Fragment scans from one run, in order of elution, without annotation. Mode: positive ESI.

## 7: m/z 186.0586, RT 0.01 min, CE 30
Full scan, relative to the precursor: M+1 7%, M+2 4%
strong (>30%): 186.059
medium (5-30%): 106.066
weak (<5%): 168.048 93.058

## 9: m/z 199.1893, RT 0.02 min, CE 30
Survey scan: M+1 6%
strong (>30%): 199.189
weak (<5%): 74.097

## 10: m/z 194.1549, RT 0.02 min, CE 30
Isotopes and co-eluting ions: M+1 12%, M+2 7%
strong (>30%): 194.155
medium (5-30%): 135.045
weak (<5%): 98.060

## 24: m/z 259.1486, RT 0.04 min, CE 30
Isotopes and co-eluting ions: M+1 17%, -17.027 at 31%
strong (>30%): 238.010 83.021 73.072

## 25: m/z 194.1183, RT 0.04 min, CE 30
strong (>30%): 194.120 135.045

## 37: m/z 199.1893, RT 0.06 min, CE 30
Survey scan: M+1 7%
strong (>30%): 199.189
weak (<5%): 83.086 74.097

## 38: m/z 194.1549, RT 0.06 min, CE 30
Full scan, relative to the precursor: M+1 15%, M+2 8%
strong (>30%): 194.155
medium (5-30%): 135.045
weak (<5%): 98.060

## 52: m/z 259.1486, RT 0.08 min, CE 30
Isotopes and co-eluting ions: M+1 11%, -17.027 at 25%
strong (>30%): 234.927 201.781 191.316 170.634 114.648 86.648

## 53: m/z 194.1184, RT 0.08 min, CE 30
strong (>30%): 194.121 135.045
weak (<5%): 98.060

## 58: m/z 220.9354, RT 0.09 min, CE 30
strong (>30%): 90.977

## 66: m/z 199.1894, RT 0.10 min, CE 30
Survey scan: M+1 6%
strong (>30%): 199.189
weak (<5%): 74.097

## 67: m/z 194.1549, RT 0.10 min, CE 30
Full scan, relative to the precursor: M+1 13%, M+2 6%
strong (>30%): 194.155
medium (5-30%): 135.045
weak (<5%): 98.060

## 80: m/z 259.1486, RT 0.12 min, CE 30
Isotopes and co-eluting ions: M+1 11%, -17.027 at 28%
strong (>30%): 201.525 145.306 83.122

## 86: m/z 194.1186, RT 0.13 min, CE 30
strong (>30%): 194.120 135.045
medium (5-30%): 98.060

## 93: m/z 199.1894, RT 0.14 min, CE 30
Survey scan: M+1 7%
strong (>30%): 199.189
weak (<5%): 83.086 74.097

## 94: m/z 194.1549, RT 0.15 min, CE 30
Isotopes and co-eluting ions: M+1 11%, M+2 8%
strong (>30%): 194.155
medium (5-30%): 135.045
weak (<5%): 98.060

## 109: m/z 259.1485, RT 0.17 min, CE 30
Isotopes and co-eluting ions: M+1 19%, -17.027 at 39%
strong (>30%): 228.601 201.750 181.095 155.739 83.410 82.726 79.051

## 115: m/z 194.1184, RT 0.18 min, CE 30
strong (>30%): 194.120 135.045
medium (5-30%): 98.060

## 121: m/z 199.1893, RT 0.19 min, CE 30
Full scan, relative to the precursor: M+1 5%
strong (>30%): 199.189
weak (<5%): 74.097

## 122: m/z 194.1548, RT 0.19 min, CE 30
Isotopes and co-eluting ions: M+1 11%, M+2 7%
strong (>30%): 194.155
medium (5-30%): 135.045

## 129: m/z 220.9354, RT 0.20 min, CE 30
strong (>30%): 90.977

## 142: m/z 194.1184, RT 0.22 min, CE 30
strong (>30%): 194.120 135.045
weak (<5%): 98.060

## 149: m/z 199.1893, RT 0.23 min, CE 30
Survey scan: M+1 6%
strong (>30%): 199.189
weak (<5%): 74.097

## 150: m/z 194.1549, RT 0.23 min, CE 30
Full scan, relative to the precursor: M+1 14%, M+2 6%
strong (>30%): 194.155
medium (5-30%): 135.045
weak (<5%): 98.060

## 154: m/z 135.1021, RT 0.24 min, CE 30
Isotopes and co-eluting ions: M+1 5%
strong (>30%): 73.065

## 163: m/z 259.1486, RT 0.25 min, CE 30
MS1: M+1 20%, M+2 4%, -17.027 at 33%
strong (>30%): 235.548 201.518 190.354 137.470 137.172 118.844 102.572 102.564 96.638

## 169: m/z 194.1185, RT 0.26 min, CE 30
strong (>30%): 194.120 135.045
medium (5-30%): 98.060

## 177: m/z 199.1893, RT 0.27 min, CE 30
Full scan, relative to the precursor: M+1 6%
strong (>30%): 199.189
weak (<5%): 74.097

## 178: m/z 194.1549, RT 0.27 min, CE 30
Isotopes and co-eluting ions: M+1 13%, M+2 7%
strong (>30%): 194.155
medium (5-30%): 135.045
weak (<5%): 98.060

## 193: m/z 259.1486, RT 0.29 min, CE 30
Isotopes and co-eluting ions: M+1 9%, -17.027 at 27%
strong (>30%): 200.815 148.175 146.033 80.948

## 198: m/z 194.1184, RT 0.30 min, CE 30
strong (>30%): 194.121 135.045
weak (<5%): 98.060

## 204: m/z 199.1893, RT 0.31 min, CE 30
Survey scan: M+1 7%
strong (>30%): 199.190
weak (<5%): 74.097

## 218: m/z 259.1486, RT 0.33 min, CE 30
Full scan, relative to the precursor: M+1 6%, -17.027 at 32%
strong (>30%): 171.357 146.411 104.259 94.258 88.015 71.080

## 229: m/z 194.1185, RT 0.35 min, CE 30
strong (>30%): 194.120 135.045
medium (5-30%): 98.060

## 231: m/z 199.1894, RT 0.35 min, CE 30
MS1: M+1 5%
strong (>30%): 199.189
weak (<5%): 74.097

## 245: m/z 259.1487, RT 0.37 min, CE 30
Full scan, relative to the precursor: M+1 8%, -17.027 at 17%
strong (>30%): 137.983 80.948 70.059

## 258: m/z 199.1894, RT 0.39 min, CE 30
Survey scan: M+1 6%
strong (>30%): 199.189
weak (<5%): 83.086 80.948 74.097

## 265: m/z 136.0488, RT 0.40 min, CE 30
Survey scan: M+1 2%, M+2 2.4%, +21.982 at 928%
strong (>30%): 136.049
medium (5-30%): 91.055

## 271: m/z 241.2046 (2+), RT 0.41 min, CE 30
strong (>30%): 342.266 241.204 123.117
medium (5-30%): 343.270 140.144 84.081 81.070

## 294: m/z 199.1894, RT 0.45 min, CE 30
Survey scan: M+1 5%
strong (>30%): 199.189
weak (<5%): 182.155 100.076 83.086 74.097

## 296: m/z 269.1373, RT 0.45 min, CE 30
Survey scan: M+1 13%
strong (>30%): 269.137
weak (<5%): 237.122 211.109 165.091

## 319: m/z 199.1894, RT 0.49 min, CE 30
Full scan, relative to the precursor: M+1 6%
strong (>30%): 199.189
weak (<5%): 139.112 83.086 74.097

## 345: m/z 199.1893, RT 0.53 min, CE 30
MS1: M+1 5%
strong (>30%): 199.189
weak (<5%): 74.097

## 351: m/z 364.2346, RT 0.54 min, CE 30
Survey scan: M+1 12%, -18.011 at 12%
strong (>30%): 342.082 137.090 105.898 88.113

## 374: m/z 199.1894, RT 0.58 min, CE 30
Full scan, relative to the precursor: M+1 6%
strong (>30%): 199.190
weak (<5%): 74.097

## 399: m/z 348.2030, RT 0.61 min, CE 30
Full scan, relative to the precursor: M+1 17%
strong (>30%): 113.060

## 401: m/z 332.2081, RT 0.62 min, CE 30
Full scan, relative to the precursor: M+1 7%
strong (>30%): 257.192 113.060
medium (5-30%): 239.180

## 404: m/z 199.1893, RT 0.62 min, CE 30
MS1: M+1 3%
strong (>30%): 199.190
weak (<5%): 100.076 74.097

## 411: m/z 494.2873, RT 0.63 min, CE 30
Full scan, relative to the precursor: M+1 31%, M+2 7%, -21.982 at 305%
strong (>30%): 494.287
weak (<5%): 432.305 414.302 379.265

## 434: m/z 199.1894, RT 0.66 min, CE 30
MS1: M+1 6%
strong (>30%): 199.189
weak (<5%): 74.097

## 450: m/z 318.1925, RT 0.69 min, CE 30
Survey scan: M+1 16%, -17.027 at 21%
strong (>30%): 113.060

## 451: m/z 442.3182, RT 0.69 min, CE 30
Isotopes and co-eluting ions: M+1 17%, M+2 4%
strong (>30%): 291.022 269.600 229.069 79.160 70.886

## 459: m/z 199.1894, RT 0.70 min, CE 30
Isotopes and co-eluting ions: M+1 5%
strong (>30%): 199.189
weak (<5%): 83.085 74.097

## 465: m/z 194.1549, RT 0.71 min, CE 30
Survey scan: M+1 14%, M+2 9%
strong (>30%): 194.155
medium (5-30%): 135.045
weak (<5%): 98.060

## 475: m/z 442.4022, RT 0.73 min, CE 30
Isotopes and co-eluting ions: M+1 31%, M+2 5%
strong (>30%): 102.128

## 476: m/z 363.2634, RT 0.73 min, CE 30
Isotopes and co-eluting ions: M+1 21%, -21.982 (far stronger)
strong (>30%): 363.263
weak (<5%): 90.977

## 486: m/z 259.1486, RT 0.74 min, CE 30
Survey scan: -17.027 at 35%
strong (>30%): 119.045 81.008

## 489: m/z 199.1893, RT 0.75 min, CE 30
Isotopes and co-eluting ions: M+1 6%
strong (>30%): 199.189
weak (<5%): 100.076 83.086 74.097

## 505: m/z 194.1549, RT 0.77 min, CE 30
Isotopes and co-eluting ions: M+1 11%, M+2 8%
strong (>30%): 194.155
medium (5-30%): 135.045
weak (<5%): 98.060

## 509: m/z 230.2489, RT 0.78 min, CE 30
strong (>30%): 230.249 230.141
medium (5-30%): 230.068
weak (<5%): 230.102

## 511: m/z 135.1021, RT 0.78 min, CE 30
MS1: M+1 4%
strong (>30%): 103.308

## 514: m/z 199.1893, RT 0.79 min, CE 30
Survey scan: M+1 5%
strong (>30%): 199.189
weak (<5%): 83.086 74.097

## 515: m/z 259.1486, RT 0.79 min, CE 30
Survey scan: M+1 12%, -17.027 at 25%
strong (>30%): 253.252 198.851 171.907 74.013

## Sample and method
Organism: Homo sapiens
Mass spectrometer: Thermo Q Exactive Plus Orbitrap
Study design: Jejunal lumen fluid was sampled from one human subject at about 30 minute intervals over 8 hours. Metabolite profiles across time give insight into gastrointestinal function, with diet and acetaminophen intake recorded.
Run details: material: jejunum lumen supernatant; method: CSH, positive mode; time: time point 9; factor: Time point 9
Title: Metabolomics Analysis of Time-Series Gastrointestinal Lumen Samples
